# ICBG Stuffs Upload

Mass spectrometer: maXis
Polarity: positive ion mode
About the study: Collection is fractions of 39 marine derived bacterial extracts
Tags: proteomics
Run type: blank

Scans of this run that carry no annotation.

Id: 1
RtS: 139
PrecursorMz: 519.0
Mass      intensity
-------------------
95.0      69
238.9     78
257.0     74
274.8     90
325.9     79
333.9     78
395.5     74
398.8     86
406.9     78
441.2     100
END

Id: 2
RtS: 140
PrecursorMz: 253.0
Mass      intensity
-------------------
198.9     65
199.9     14
204.8     14
214.9     14
216.9     64
234.9     100
237.0     15
237.9     21
253.0     38
253.0     15
END

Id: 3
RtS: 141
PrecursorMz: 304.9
Mass      intensity
-------------------
62.3      37
143.5     35
147.0     38
209.4     33
237.9     34
250.9     35
251.4     34
255.9     44
263.9     100
269.9     38
END

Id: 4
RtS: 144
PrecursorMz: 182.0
Mass      intensity
-------------------
46.9      65
89.0      77
98.0      67
125.0     100
134.5     67
139.0     100
143.0     100
151.8     65
153.0     77
171.0     67
END

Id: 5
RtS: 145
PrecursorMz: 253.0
Mass      intensity
-------------------
144.2     18
165.1     17
198.9     21
213.4     18
216.9     52
221.4     18
234.9     100
236.0     25
236.9     26
253.0     30
END

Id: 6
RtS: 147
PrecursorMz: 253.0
Mass      intensity
-------------------
180.9     19
189.6     18
198.9     54
199.0     18
200.9     21
216.9     48
235.0     100
236.9     34
239.9     18
253.0     24
END

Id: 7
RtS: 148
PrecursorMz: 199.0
Mass      intensity
-------------------
78.2      22
121.0     32
123.0     21
139.0     21
139.9     21
146.5     24
157.0     100
164.5     22
175.0     71
177.0     24
END

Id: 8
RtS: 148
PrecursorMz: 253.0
Mass      intensity
-------------------
74.4      15
79.3      17
167.9     15
198.9     43
209.9     16
216.9     43
217.6     17
234.9     100
236.0     25
252.9     30
END

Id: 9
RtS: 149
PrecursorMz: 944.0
Mass      intensity
-------------------
422.8     23
563.9     15
566.0     16
595.4     31
638.6     19
663.9     19
797.0     17
902.8     14
931.5     14
944.0     100
END

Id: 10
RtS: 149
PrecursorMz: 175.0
Mass      intensity
-------------------
114.8     43
116.0     70
116.9     42
138.9     100
139.9     70
157.0     84
158.0     68
164.0     42
175.0     90
175.0     41
END

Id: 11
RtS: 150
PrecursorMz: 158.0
Mass      intensity
-------------------
98.0      34
107.5     34
116.0     38
118.5     34
125.0     38
134.0     100
135.0     85
135.0     34
143.0     46
154.0     34
END

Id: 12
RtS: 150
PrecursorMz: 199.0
Mass      intensity
-------------------
49.2      53
121.0     52
129.1     46
139.0     80
141.0     60
151.3     48
157.0     100
175.0     47
177.0     62
195.0     67
END

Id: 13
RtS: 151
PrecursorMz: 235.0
Mass      intensity
-------------------
50.2      63
99.0      60
105.0     56
116.9     63
131.4     56
185.9     100
198.9     58
203.9     72
216.9     89
235.0     95
END

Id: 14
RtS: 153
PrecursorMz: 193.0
Mass      intensity
-------------------
116.9     58
125.0     70
126.4     46
134.9     48
150.9     56
157.0     53
159.0     51
175.0     53
177.0     43
189.0     100
END

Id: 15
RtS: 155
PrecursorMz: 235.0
Mass      intensity
-------------------
132.2     32
139.0     31
168.9     34
180.9     53
183.9     33
198.9     34
200.9     35
216.9     100
234.9     70
235.0     43
END

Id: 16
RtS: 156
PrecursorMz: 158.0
Mass      intensity
-------------------
101.9     36
107.0     59
116.0     81
125.0     79
125.5     32
134.0     100
134.9     84
137.2     34
143.0     67
143.5     45
END

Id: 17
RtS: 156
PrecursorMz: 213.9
Mass      intensity
-------------------
63.8      33
79.1      33
98.0      49
107.0     52
125.0     62
134.0     100
135.0     31
144.0     31
155.0     41
166.5     31
END

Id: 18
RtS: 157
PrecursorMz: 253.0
Mass      intensity
-------------------
167.9     38
168.9     38
175.0     39
198.9     47
199.9     44
208.9     43
216.9     63
234.9     100
236.9     46
252.9     89
END

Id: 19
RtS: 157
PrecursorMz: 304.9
Mass      intensity
-------------------
113.9     48
198.9     49
204.9     51
205.0     53
237.9     80
245.9     84
246.4     55
247.9     58
252.4     53
263.9     100
END

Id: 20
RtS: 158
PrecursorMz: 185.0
Mass      intensity
-------------------
89.0      33
116.0     32
116.5     31
134.0     100
134.4     30
134.5     28
139.0     30
143.0     43
144.0     38
175.0     32
END

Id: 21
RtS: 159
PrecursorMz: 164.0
Mass      intensity
-------------------
89.0      37
98.0      47
118.9     32
125.0     53
126.0     41
134.0     100
134.5     44
135.0     39
139.0     34
143.0     41
END

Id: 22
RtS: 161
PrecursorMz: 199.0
Mass      intensity
-------------------
56.0      31
64.9      30
68.1      28
134.4     28
139.0     30
157.0     100
175.0     82
175.0     31
176.9     28
177.0     42
END

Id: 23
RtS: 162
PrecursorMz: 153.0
Mass      intensity
-------------------
72.2      37
116.9     100
118.6     37
124.0     42
134.9     30
141.4     37
152.9     62
END

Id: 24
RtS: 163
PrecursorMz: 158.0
Mass      intensity
-------------------
89.0      38
90.9      28
108.0     27
125.0     46
130.0     30
134.0     40
134.9     41
135.0     48
143.0     100
145.0     30
END

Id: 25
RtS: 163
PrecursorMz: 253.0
Mass      intensity
-------------------
47.0      16
78.9      18
133.4     16
157.0     27
180.9     16
198.9     59
208.9     25
216.9     51
234.9     100
253.0     22
END

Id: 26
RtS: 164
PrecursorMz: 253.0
Mass      intensity
-------------------
165.9     25
177.0     26
191.5     24
198.9     28
216.9     79
217.4     25
235.0     100
235.9     32
236.9     27
253.0     41
END

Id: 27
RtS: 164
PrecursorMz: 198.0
Mass      intensity
-------------------
132.0     60
139.0     76
144.5     67
157.0     100
159.0     67
165.0     54
175.0     85
177.0     63
180.9     54
193.0     60
END

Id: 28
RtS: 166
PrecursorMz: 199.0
Mass      intensity
-------------------
121.0     44
123.0     38
139.0     68
152.9     29
157.0     61
159.0     66
171.0     30
175.0     100
176.0     48
177.0     46
END

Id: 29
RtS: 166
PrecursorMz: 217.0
Mass      intensity
-------------------
98.0      46
121.0     100
153.0     58
157.0     45
162.0     47
173.0     50
176.9     50
180.0     55
196.9     54
209.0     50
END

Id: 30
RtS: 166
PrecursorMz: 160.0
Mass      intensity
-------------------
107.0     49
107.0     100
116.9     47
126.0     58
130.2     5
131.0     37
134.0     62
134.9     47
157.0     48
END
